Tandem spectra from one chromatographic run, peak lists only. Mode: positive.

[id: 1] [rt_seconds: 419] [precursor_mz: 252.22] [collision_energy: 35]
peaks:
207.09: 100; 208.18: 10; 175.13: 2
$$$$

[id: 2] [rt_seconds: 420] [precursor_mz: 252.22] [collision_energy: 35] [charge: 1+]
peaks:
207.04: 100; 208.19: 8; 175.02: 3
$$$$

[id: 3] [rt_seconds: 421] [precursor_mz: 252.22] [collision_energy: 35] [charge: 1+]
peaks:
207.09: 100; 208.13: 9; 175.07: 2
$$$$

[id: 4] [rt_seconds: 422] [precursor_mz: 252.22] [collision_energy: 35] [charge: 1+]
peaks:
207.09: 100; 208.21: 10; 175.07: 2
$$$$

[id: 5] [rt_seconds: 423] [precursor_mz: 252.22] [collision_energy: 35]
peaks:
207.03: 100; 208.03: 9; 175.13: 3
$$$$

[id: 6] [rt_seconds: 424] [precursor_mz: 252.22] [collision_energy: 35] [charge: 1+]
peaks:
207.08: 100; 208.19: 9
$$$$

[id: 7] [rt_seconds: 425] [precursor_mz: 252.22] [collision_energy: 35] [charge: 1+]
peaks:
207.03: 100; 208.11: 11
$$$$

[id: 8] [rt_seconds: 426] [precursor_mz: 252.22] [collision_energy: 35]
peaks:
207.07: 100; 208.18: 8; 234.99: 3; 175.09: 2
$$$$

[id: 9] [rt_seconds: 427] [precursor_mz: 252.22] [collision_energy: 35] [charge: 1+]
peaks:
207.10: 100; 208.06: 11; 175.18: 3
$$$$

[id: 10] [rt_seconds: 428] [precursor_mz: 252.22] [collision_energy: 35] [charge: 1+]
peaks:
207.04: 100; 208.18: 7
$$$$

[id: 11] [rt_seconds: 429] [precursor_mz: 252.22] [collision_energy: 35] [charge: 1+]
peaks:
207.07: 100; 208.21: 8; 175.04: 2; 235.21: 2
$$$$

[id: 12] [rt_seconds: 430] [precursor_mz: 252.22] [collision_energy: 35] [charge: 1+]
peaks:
207.12: 100; 208.20: 10; 175.20: 3
$$$$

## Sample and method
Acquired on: LTQ-FT (Thermo Fisher Scientific)
Sample: a blank or control run
Data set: Lotus japonicus flower metabolite analysis
